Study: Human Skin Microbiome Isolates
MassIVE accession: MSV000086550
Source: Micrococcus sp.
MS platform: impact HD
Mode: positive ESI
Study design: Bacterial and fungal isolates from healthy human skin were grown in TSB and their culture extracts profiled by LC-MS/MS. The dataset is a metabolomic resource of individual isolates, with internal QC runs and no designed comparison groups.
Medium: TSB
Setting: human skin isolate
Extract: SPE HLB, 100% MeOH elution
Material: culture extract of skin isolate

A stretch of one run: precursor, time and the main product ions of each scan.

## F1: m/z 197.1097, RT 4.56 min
[
154.0513 | 999
98.0310 | 668
124.0857 | 628
197.1087 | 466
70.0319 | 400
169.1138 | 306
72.0478 | 195
141.1144 | 180
121.0017 | 150
153.0423 | 118
100.0461 | 109
195.0926 | 95
152.0838 | 91
149.0359 | 85
]

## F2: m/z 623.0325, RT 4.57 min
[
540.0042 | 999
623.0317 | 770
477.9853 | 413
558.0157 | 346
393.9640 | 257
475.9897 | 247
455.9821 | 205
413.9704 | 171
415.9659 | 138
331.9446 | 131
351.9511 | 101
541.0071 | 90
289.9313 | 76
457.9784 | 69
]

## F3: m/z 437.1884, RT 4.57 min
[
437.1877 | 999
397.1736 | 161
415.1846 | 44
398.1777 | 41
303.1077 | 28
110.0444 | 9
375.1927 | 9
148.9882 | 9
70.0313 | 8
119.0583 | 8
416.1893 | 5
]

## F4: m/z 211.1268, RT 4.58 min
[
154.0511 | 999
211.1274 | 995
138.1039 | 710
98.0302 | 707
70.0319 | 699
114.0632 | 551
183.1286 | 411
155.1313 | 338
86.0661 | 308
153.0450 | 170
127.0592 | 139
155.0578 | 107
92.9917 | 82
130.9751 | 77
]

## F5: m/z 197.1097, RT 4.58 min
[
154.0516 | 999
98.0306 | 556
70.0315 | 336
197.1084 | 335
95.0198 | 311
124.0861 | 290
121.0017 | 264
169.1117 | 246
72.0469 | 168
100.0482 | 165
141.1150 | 157
153.0429 | 139
98.9454 | 120
149.0352 | 117
]

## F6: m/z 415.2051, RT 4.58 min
[
119.0589 | 999
135.0559 | 156
107.0575 | 136
120.0616 | 100
91.0242 | 63
103.0271 | 53
148.9878 | 41
133.0374 | 23
134.0421 | 23
117.0429 | 21
130.9752 | 20
]

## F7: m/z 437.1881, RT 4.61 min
[
397.1735 | 999
437.1869 | 243
398.1774 | 238
415.1845 | 231
375.1906 | 107
416.1884 | 43
376.1937 | 39
358.1917 | 28
130.9763 | 27
183.1302 | 26
399.1758 | 23
129.0762 | 23
400.1762 | 23
229.1390 | 22
]

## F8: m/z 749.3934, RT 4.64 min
[
375.1900 | 999
376.1931 | 252
378.2531 | 122
377.1880 | 81
358.1900 | 51
263.1237 | 50
130.9771 | 48
86.0652 | 47
379.2550 | 35
318.2288 | 33
150.9850 | 27
213.1131 | 25
523.2106 | 25
211.0632 | 25
]

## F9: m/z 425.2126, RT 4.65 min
[
266.1146 | 999
185.0514 | 261
267.1180 | 215
130.9766 | 203
213.0493 | 175
148.9892 | 137
248.1038 | 114
167.0383 | 76
167.0020 | 56
186.0539 | 48
280.1301 | 42
195.0344 | 38
294.1124 | 37
121.0039 | 32
]

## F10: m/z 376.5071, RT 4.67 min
[
130.9769 | 999
358.1891 | 923
148.9889 | 653
343.1641 | 460
223.0325 | 429
167.0014 | 300
211.0596 | 246
359.1915 | 205
319.1283 | 182
120.0542 | 149
360.1868 | 148
110.0431 | 147
318.2332 | 132
211.1270 | 127
]

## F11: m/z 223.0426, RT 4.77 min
[
208.9944 | 999
190.9814 | 988
207.0143 | 671
209.9956 | 249
130.9764 | 217
169.0123 | 186
132.9910 | 133
192.9804 | 127
196.9565 | 122
92.9916 | 119
112.9642 | 119
210.9926 | 109
151.0036 | 95
189.0000 | 91
]

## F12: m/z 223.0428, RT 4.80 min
[
208.9930 | 999
207.0139 | 799
190.9828 | 444
130.9770 | 430
192.9806 | 165
209.9941 | 134
148.9841 | 133
210.9930 | 107
162.9497 | 88
191.9814 | 87
111.9993 | 79
196.9598 | 76
151.0018 | 74
169.0146 | 72
]

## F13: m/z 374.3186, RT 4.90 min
[
255.2174 | 999
256.2202 | 191
130.9777 | 104
148.9872 | 103
223.0334 | 58
166.9988 | 51
71.0518 | 35
374.3205 | 34
129.0752 | 32
112.9621 | 24
343.1699 | 23
358.1833 | 21
]

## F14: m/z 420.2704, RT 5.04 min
[
130.9763 | 999
148.9891 | 678
179.0169 | 490
167.0006 | 353
211.1276 | 230
112.9640 | 195
119.9858 | 180
312.2419 | 133
415.9699 | 133
98.9478 | 129
100.9626 | 103
413.9747 | 95
331.9447 | 86
196.0412 | 85
]

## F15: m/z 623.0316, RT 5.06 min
[
540.0036 | 999
623.0316 | 775
477.9857 | 382
558.0146 | 312
475.9897 | 222
393.9634 | 221
455.9827 | 198
413.9699 | 149
415.9664 | 132
331.9432 | 121
351.9517 | 93
541.0057 | 85
289.9315 | 66
457.9779 | 63
]

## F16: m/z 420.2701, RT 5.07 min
[
130.9762 | 999
148.9897 | 707
167.0009 | 339
179.0170 | 294
312.2440 | 154
112.9630 | 145
393.9653 | 128
211.1267 | 124
98.9474 | 111
418.2163 | 73
196.0464 | 72
331.9373 | 72
360.2396 | 72
88.9744 | 71
]

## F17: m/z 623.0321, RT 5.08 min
[
540.0042 | 999
623.0317 | 818
477.9863 | 392
558.0151 | 314
393.9637 | 250
475.9899 | 221
455.9821 | 207
415.9665 | 153
413.9706 | 149
331.9445 | 142
351.9512 | 91
541.0074 | 89
289.9316 | 78
457.9792 | 59
]

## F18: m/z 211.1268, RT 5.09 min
[
154.0513 | 999
211.1262 | 822
98.0307 | 800
138.1039 | 739
70.0318 | 656
114.0654 | 420
183.1294 | 388
86.0658 | 279
155.1315 | 218
127.0608 | 148
155.0534 | 108
150.0449 | 103
125.0454 | 102
194.0989 | 91
]

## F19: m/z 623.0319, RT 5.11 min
[
540.0045 | 999
623.0320 | 808
477.9857 | 337
558.0158 | 321
475.9896 | 221
393.9640 | 212
455.9827 | 200
413.9710 | 129
331.9436 | 127
415.9658 | 124
541.0075 | 94
351.9513 | 86
289.9316 | 73
457.9787 | 66
]

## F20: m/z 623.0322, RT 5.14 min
[
540.0037 | 999
623.0321 | 799
477.9858 | 398
558.0161 | 342
393.9635 | 253
475.9904 | 231
455.9825 | 200
413.9705 | 145
415.9671 | 135
331.9441 | 134
541.0074 | 97
351.9511 | 94
289.9311 | 75
457.9776 | 64
]

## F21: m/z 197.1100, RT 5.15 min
[
154.0508 | 999
98.0310 | 691
124.0859 | 609
70.0315 | 474
197.1095 | 422
141.1162 | 252
169.1117 | 243
153.0434 | 202
72.0485 | 171
195.0936 | 171
100.0459 | 118
149.0802 | 83
180.0843 | 79
111.9987 | 67
]

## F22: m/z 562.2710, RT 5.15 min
[
283.2515 | 999
284.2535 | 242
130.9791 | 230
148.9872 | 104
120.0561 | 100
121.0570 | 68
489.2103 | 67
244.0696 | 65
86.0635 | 62
263.1320 | 61
471.2237 | 55
150.9516 | 51
]

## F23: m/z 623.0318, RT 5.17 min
[
540.0044 | 999
623.0315 | 788
477.9854 | 370
558.0153 | 348
475.9891 | 254
393.9637 | 240
455.9825 | 219
413.9708 | 154
415.9662 | 144
331.9439 | 118
541.0063 | 101
351.9513 | 99
289.9321 | 71
457.9798 | 68
]

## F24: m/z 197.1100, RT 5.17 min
[
154.0511 | 999
98.0309 | 861
124.0851 | 621
70.0323 | 559
197.1095 | 426
169.1130 | 240
141.1140 | 176
72.0490 | 151
153.0447 | 130
137.0472 | 90
155.0549 | 73
125.0875 | 60
100.0481 | 55
]

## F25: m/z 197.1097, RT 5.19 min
[
154.0509 | 999
98.0304 | 732
70.0320 | 662
124.0862 | 513
197.1098 | 491
169.1114 | 390
153.0439 | 234
72.0468 | 208
141.1140 | 163
137.0467 | 156
100.0479 | 123
126.0536 | 89
149.0829 | 88
111.9996 | 69
]

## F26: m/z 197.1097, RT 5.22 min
[
154.0507 | 999
70.0317 | 719
98.0301 | 644
124.0860 | 564
197.1105 | 400
72.0473 | 277
169.1115 | 275
153.0427 | 216
141.1149 | 105
149.0857 | 95
137.0452 | 74
127.0616 | 73
155.0562 | 70
91.0236 | 59
]

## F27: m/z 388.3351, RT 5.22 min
[
283.2504 | 999
132.0769 | 724
284.2535 | 254
114.0642 | 130
388.3363 | 81
150.0895 | 54
133.0807 | 46
148.9891 | 45
130.9771 | 41
70.0321 | 33
285.2543 | 25
88.0451 | 22
106.0579 | 21
]

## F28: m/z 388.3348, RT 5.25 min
[
283.2502 | 999
132.0767 | 857
284.2526 | 273
388.3396 | 124
88.0447 | 107
133.0793 | 85
225.0274 | 67
114.0644 | 66
148.9894 | 64
299.0529 | 54
150.0894 | 44
84.0495 | 42
70.0315 | 41
]

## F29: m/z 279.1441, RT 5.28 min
[
149.0000 | 999
191.0676 | 124
233.1168 | 90
130.9752 | 75
129.0450 | 65
200.9939 | 65
218.0972 | 58
105.0405 | 52
93.0413 | 51
155.0638 | 51
266.9870 | 48
]

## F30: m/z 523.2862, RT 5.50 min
[
523.2856 | 999
521.3065 | 141
467.2204 | 64
521.3646 | 48
136.0502 | 44
130.9746 | 39
]
